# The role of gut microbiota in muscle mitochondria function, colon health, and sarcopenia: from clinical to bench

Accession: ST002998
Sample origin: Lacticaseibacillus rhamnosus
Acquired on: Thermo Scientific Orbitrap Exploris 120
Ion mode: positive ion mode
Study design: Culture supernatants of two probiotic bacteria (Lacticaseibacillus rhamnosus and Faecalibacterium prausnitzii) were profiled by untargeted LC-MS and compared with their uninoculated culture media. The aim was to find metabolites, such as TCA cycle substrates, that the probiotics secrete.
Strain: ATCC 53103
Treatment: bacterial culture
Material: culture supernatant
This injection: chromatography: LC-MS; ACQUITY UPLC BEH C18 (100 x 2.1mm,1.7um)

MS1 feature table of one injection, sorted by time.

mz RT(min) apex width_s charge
201.1 1.63 6.5e5 5 -
622.3 1.63 6.5e5 4 -
870.5 1.63 6.4e5 12 -
965.0 1.63 6.2e5 10 -
976.1 1.63 6.2e5 5 -
713.5 1.63 6.2e5 13 -
972.6 1.63 6.0e5 9 -
841.5 1.63 5.4e5 11 -
996.6 1.63 5.2e5 6 -
158.1 1.65 3.2e6 5 -
75.1 1.65 2.2e6 5 -
162.1 1.65 1.3e6 18 -
1004.3 1.65 1.1e6 11 -
313.1 1.65 8.2e5 5 -
174.1 1.65 7.3e5 5 -
754.4 1.65 6.8e5 11 -
611.7 1.65 6.3e5 16 -
563.8 1.65 5.8e5 10 -
698.5 1.65 5.8e5 15 -
188.1 1.65 5.3e5 9 -
993.3 1.65 4.9e5 8 -
311.1 1.66 1.0e6 5 -
271.2 1.66 7.4e5 12 -
1088.6 1.67 8.1e5 7 1
1032.3 1.68 5.8e5 3 -
330.2 1.68 5.2e5 7 -
131.1 1.68 4.7e5 3 -
554.3 1.69 5.6e6 11 -
679.8 1.69 2.8e6 17 -
657.1 1.69 1.4e6 5 -
975.6 1.69 1.2e6 25 1
151.1 1.69 1.1e6 5 -
651.1 1.69 9.3e5 3 -
597.8 1.69 9.3e5 5 -
622.3 1.69 8.4e5 4 -
567.4 1.69 5.7e5 13 -
980.3 1.69 5.7e5 5 -
987.3 1.69 4.6e5 19 -
1046.7 1.70 7.0e6 6 1
912.5 1.70 2.9e6 12 1
1003.2 1.70 2.8e6 5 -
908.6 1.70 2.7e6 13 1
680.8 1.70 2.6e6 13 -
344.3 1.70 2.6e6 7 -
1090.7 1.70 2.5e6 13 1
1026.2 1.70 2.3e6 15 -
1018.7 1.70 2.1e6 7 -
865.0 1.70 2.0e6 18 -
981.1 1.70 1.8e6 4 -
1018.0 1.70 1.7e6 6 1
224.1 1.70 1.6e6 7 -
953.6 1.70 1.6e6 23 -
749.2 1.70 1.5e6 9 -
1032.7 1.70 1.4e6 9 1
954.1 1.70 1.3e6 6 -
1003.3 1.70 1.2e6 7 -
78.2 1.70 1.0e6 9 -
438.3 1.70 1.0e6 9 -
994.7 1.70 9.1e5 7 -
1002.3 1.70 8.8e5 11 -
1060.7 1.70 7.9e5 9 -
980.0 1.70 6.8e5 7 -
1024.2 1.70 6.7e5 5 -
984.6 1.70 6.6e5 11 1
1017.0 1.70 5.7e5 19 -
940.1 1.70 5.5e5 21 -
1008.5 1.70 5.0e5 9 -
728.5 1.70 4.8e5 11 -
1047.2 1.71 7.1e6 5 1
257.1 1.71 5.9e6 5 -
533.8 1.71 4.5e6 8 -
242.1 1.71 4.3e6 11 -
695.5 1.71 3.6e6 7 -
680.1 1.71 3.1e6 18 1
864.6 1.71 3.1e6 17 -
886.6 1.71 2.9e6 18 -
719.8 1.71 2.7e6 3 -
909.1 1.71 2.6e6 14 -
1048.2 1.71 2.4e6 5 -
1091.2 1.71 2.3e6 11 1
656.4 1.71 2.0e6 21 1
763.5 1.71 1.8e6 3 -
1018.3 1.71 1.8e6 9 -
671.1 1.71 1.8e6 20 -
671.4 1.71 1.7e6 11 -
956.6 1.71 1.7e6 9 1
1011.7 1.71 1.6e6 8 1
1011.1 1.71 1.4e6 5 1
1033.4 1.71 1.4e6 9 1
1010.6 1.71 1.2e6 7 -
1017.7 1.71 1.1e6 7 -
676.8 1.71 1.0e6 5 -
976.1 1.71 1.0e6 7 -
713.1 1.71 9.5e5 10 1
997.6 1.71 9.2e5 21 1
720.5 1.71 9.0e5 13 -
632.4 1.71 8.9e5 11 -
994.0 1.71 8.7e5 10 -
1045.7 1.71 7.8e5 6 -
994.3 1.71 7.2e5 9 1
736.4 1.71 7.2e5 10 -
1009.0 1.71 7.2e5 9 -
699.5 1.71 7.0e5 5 -
503.8 1.71 6.9e5 7 -
662.1 1.71 6.7e5 17 -
182.1 1.71 6.4e5 7 -
1017.3 1.71 6.1e5 15 -
105.1 1.71 6.0e5 4 -
713.8 1.71 5.5e5 19 -
190.1 1.71 5.4e5 10 -
979.0 1.71 5.1e5 4 -
1033.0 1.72 2.0e6 8 1
656.8 1.72 1.7e6 16 -
1031.7 1.72 7.5e5 15 -
1034.1 1.72 7.4e5 13 -
622.4 1.72 6.8e5 3 -
918.6 1.72 6.3e5 7 -
735.5 1.72 6.3e5 5 -
491.2 1.72 5.4e5 3 -
695.1 1.73 3.6e6 9 1
695.8 1.73 1.6e6 7 -
1032.3 1.73 8.0e5 5 1
998.1 1.73 6.8e5 9 -
1009.7 1.73 5.8e5 9 -
691.8 1.73 5.2e5 4 -
778.0 1.73 4.7e5 5 -
1069.2 1.74 3.8e6 9 1
887.1 1.74 2.4e6 18 -
931.1 1.74 2.2e6 15 -
275.1 1.74 1.5e6 6 -
84.1 1.74 1.0e6 36 -
1023.7 1.74 7.7e5 17 -
1009.3 1.74 7.1e5 6 -
160.1 1.74 7.1e5 29 -
790.5 1.74 6.8e5 9 -
1054.7 1.74 6.3e5 13 -
297.1 1.74 6.3e5 5 -
345.3 1.74 4.7e5 7 -
1068.7 1.76 3.6e6 9 1
694.4 1.76 3.0e6 9 -
258.1 1.76 2.8e6 8 -
930.6 1.76 2.4e6 19 -
717.8 1.76 2.2e6 7 -
460.3 1.76 2.1e6 9 -
164.1 1.76 1.9e6 6 -
671.8 1.76 1.4e6 7 -
503.3 1.76 1.0e6 7 -
975.1 1.76 9.3e5 7 -
647.1 1.76 9.0e5 8 -
754.5 1.76 8.7e5 6 -
626.7 1.76 8.6e5 20 -
779.0 1.76 7.1e5 8 1
691.4 1.76 6.2e5 13 -
651.1 1.76 5.7e5 8 -
1034.7 1.76 5.7e5 9 -
1024.0 1.76 5.6e5 13 -
672.1 1.76 5.3e5 4 -
1023.0 1.76 5.1e5 5 -
706.5 1.76 5.0e5 7 -
187.1 1.77 3.2e6 5 -
694.8 1.77 2.9e6 10 -
215.1 1.77 2.1e6 5 -
142.0 1.77 1.1e6 5 -
747.1 1.77 9.5e5 7 -
79.9 1.77 8.3e5 9 -
126.1 1.77 6.3e5 5 -
238.1 1.77 5.2e5 5 -
292.1 1.78 6.7e6 5 1
209.1 1.78 6.3e6 5 1
213.1 1.78 4.2e6 5 -
1047.2 1.78 2.9e6 4 1
710.1 1.78 2.8e6 11 -
555.9 1.78 2.3e6 9 -
709.5 1.78 2.2e6 13 1
686.1 1.78 2.1e6 11 -
314.1 1.78 1.5e6 4 -
739.1 1.78 1.3e6 10 -
1047.4 1.78 1.1e6 7 1
626.4 1.78 1.1e6 7 -
212.1 1.78 1.0e6 4 -
118.1 1.78 9.9e5 37 -
460.8 1.78 9.9e5 6 -
1024.3 1.78 8.5e5 7 -
360.1 1.78 7.7e5 5 -
1039.0 1.78 7.3e5 7 -
1032.0 1.78 7.2e5 15 1
1055.7 1.78 6.6e5 15 1
343.1 1.78 6.2e5 4 -
734.8 1.78 6.0e5 14 -
1038.0 1.78 5.7e5 9 -
1055.2 1.78 5.5e5 11 1
1031.3 1.78 5.2e5 11 -
709.8 1.79 3.1e6 13 -
225.1 1.79 1.3e6 5 -
197.1 1.80 5.5e6 5 1
685.8 1.80 1.7e6 21 1
543.2 1.80 1.3e6 3 -
525.3 1.80 1.1e6 9 -
155.2 1.80 8.0e5 3 -
801.1 1.80 7.3e5 9 -
779.3 1.80 6.4e5 15 -
326.1 1.80 6.4e5 3 -
790.0 1.80 6.1e5 7 1
408.2 1.80 5.3e5 16 -
729.1 1.80 5.2e5 5 -
555.4 1.81 4.1e6 9 1
222.1 1.81 2.0e6 7 -
299.0 1.81 1.6e6 5 -
686.4 1.81 1.0e6 9 -
306.1 1.81 8.8e5 3 -
324.2 1.81 8.1e5 11 -
801.4 1.81 7.9e5 10 -
1077.3 1.81 6.2e5 6 -
81.5 1.81 6.1e5 12 -
729.5 1.81 5.0e5 5 -
800.5 1.81 4.7e5 8 -
204.1 1.81 4.7e5 4 -
597.9 1.82 5.8e6 9 1
709.1 1.82 2.3e6 11 -
482.8 1.82 1.2e6 7 -
207.1 1.82 1.2e6 4 -
372.1 1.82 9.6e5 3 -
725.1 1.82 9.4e5 13 -
137.1 1.82 9.2e5 6 -
801.6 1.82 8.8e5 7 -
1062.0 1.82 7.5e5 9 1
1000.6 1.82 5.9e5 9 -
1061.7 1.82 5.5e5 6 -
789.3 1.82 4.9e5 11 -
312.1 1.83 3.1e6 5 -
305.1 1.83 2.0e6 9 -
1062.7 1.83 1.3e6 6 -
641.1 1.83 1.2e6 15 -
1062.4 1.83 1.2e6 8 -
267.1 1.83 8.5e5 9 -
180.1 1.83 7.7e5 5 -
801.0 1.83 7.3e5 11 -
728.8 1.83 5.6e5 8 -
940.6 1.83 5.5e5 16 -
1037.7 1.83 5.1e5 12 -
749.5 1.83 4.8e5 10 -
1041.7 1.83 4.7e5 25 -
723.8 1.84 1.8e6 15 -
724.8 1.84 1.7e6 13 -
178.1 1.84 1.1e6 15 -
1077.0 1.84 8.3e5 9 -
1076.7 1.84 8.0e5 7 1
701.1 1.84 7.6e5 20 -
1061.3 1.84 5.5e5 12 -
334.1 1.84 5.1e5 3 -
1053.0 1.84 4.7e5 6 -
205.1 1.86 7.5e6 4 1
724.5 1.86 2.3e6 13 -
144.1 1.86 1.2e6 5 -
700.8 1.86 1.2e6 13 -
223.1 1.86 1.1e6 3 -
141.1 1.86 1.0e6 5 -
375.2 1.86 9.6e5 3 -
547.8 1.86 5.2e5 7 -
811.7 1.86 4.7e5 9 -
805.5 1.86 4.6e5 5 -
272.1 1.87 3.4e6 6 -
482.3 1.87 2.8e6 8 -
227.0 1.87 2.6e6 5 -
407.2 1.87 1.8e6 7 -
724.1 1.87 1.7e6 14 -
1113.2 1.87 1.6e6 7 1
953.1 1.87 1.5e6 19 -
319.1 1.87 1.5e6 3 -
510.8 1.87 1.5e6 9 -
656.1 1.87 1.4e6 20 -
547.3 1.87 1.3e6 8 -
1112.7 1.87 1.2e6 7 1
709.1 1.87 1.2e6 3 -
318.2 1.87 1.1e6 3 -
806.5 1.87 9.6e5 5 -
812.5 1.87 9.2e5 7 -
823.3 1.87 7.9e5 8 -
254.1 1.87 7.3e5 9 -
708.4 1.87 6.3e5 13 -
823.5 1.87 6.3e5 9 -
1046.4 1.87 5.7e5 11 -
1091.3 1.87 5.3e5 9 1
743.1 1.87 5.1e5 10 -
1067.7 1.87 4.8e5 7 -
1038.3 1.87 4.7e5 7 -
762.8 1.88 7.7e6 14 1
763.2 1.88 5.3e6 15 -
619.4 1.88 5.2e6 7 1
619.9 1.88 4.1e6 6 -
70.1 1.88 3.1e6 5 -
452.3 1.88 2.8e6 16 1
577.4 1.88 2.3e6 7 1
739.1 1.88 1.7e6 7 -
120.1 1.88 1.7e6 5 -
952.6 1.88 1.6e6 20 -
700.5 1.88 1.5e6 20 -
739.5 1.88 1.5e6 15 -
532.8 1.88 1.5e6 12 -
296.1 1.88 1.4e6 4 -
100.1 1.88 9.0e5 3 -
672.4 1.88 7.9e5 7 -
1077.4 1.88 7.9e5 6 -
97.1 1.88 6.9e5 3 -
323.1 1.88 6.5e5 4 -
587.3 1.88 5.5e5 7 -
199.1 1.88 5.4e5 7 -
441.2 1.88 4.9e5 5 -
241.1 1.88 4.7e5 5 -
762.5 1.89 6.3e6 11 1
211.1 1.89 6.3e6 5 1
504.3 1.89 3.3e6 7 -
259.1 1.89 2.6e6 4 -
273.1 1.89 2.2e6 4 -
330.2 1.89 1.5e6 3 -
738.8 1.89 1.4e6 13 1
577.9 1.89 1.0e6 13 -
834.3 1.89 8.3e5 6 -
1135.2 1.89 8.2e5 7 -
430.3 1.89 8.2e5 21 -
1134.7 1.89 7.7e5 7 1
935.5 1.89 6.5e5 7 1
833.6 1.89 5.7e5 7 -
812.8 1.89 5.6e5 5 -
834.1 1.89 5.6e5 9 -
891.5 1.89 5.1e5 12 -
99.1 1.89 4.6e5 35 -
88.1 1.90 5.4e6 4 -
504.8 1.90 1.7e6 7 -
715.5 1.90 1.5e6 19 1
730.1 1.90 1.1e6 9 -
264.1 1.90 1.0e6 5 -
812.3 1.90 7.3e5 9 -
163.1 1.90 7.2e5 5 -
747.1 1.90 6.7e5 3 -
247.1 1.90 5.7e5 7 -
823.1 1.90 5.4e5 7 1
548.2 1.90 5.3e5 3 -
599.4 1.91 1.2e6 5 1
715.8 1.91 6.0e5 19 -
250.1 1.91 5.7e5 3 -
286.1 1.91 5.2e5 5 -
777.8 1.92 3.8e6 11 -
152.1 1.92 3.5e6 4 -
336.1 1.92 1.4e6 5 -
452.8 1.92 1.2e6 18 -
184.1 1.92 1.2e6 4 -
834.6 1.92 7.9e5 5 -
730.5 1.92 7.4e5 19 -
569.9 1.92 7.2e5 5 -
505.3 1.92 5.4e5 5 -
822.2 1.92 5.0e5 4 -
845.1 1.92 5.0e5 7 -
186.1 1.93 7.6e6 9 -
777.2 1.93 4.6e6 11 1
777.5 1.93 4.4e6 11 1
320.1 1.93 4.0e6 5 1
753.5 1.93 1.3e6 10 -
975.1 1.93 1.2e6 13 -
569.4 1.93 1.1e6 7 -
753.8 1.93 1.1e6 15 -
599.9 1.93 6.9e5 8 -
933.6 1.93 6.6e5 7 -
793.2 1.93 5.9e5 8 -
481.3 1.93 5.4e5 7 -
172.1 1.93 5.3e5 3 -
937.1 1.93 4.9e5 7 -
845.4 1.94 6.1e5 5 -
709.1 1.94 5.0e5 6 -
474.8 1.95 3.7e6 13 -
169.1 1.95 3.1e6 4 -
655.8 1.95 1.5e6 17 -
753.1 1.95 1.0e6 8 -
208.1 1.95 9.2e5 3 -
194.1 1.95 8.6e5 7 -
752.5 1.95 8.0e5 9 -
738.1 1.95 6.7e5 11 -
845.6 1.95 6.6e5 7 -
380.2 1.95 6.3e5 5 -
526.3 1.97 4.2e6 7 1
792.2 1.97 3.8e6 9 -
641.4 1.97 3.7e6 5 -
554.3 1.97 3.2e6 10 -
791.8 1.97 3.1e6 11 1
792.5 1.97 2.5e6 10 -
641.9 1.97 2.4e6 6 1
670.4 1.97 1.9e6 13 -
526.8 1.97 1.9e6 7 -
670.8 1.97 1.9e6 16 -
227.1 1.97 1.8e6 5 -
498.8 1.97 1.0e6 10 -
202.1 1.97 9.8e5 4 -
997.1 1.97 9.5e5 13 -
835.9 1.97 9.3e5 9 1
282.1 1.97 9.2e5 4 -
768.2 1.97 8.9e5 5 -
856.6 1.97 7.8e5 4 -
316.2 1.97 7.1e5 6 -
867.3 1.97 6.9e5 4 -
737.8 1.97 6.3e5 14 -
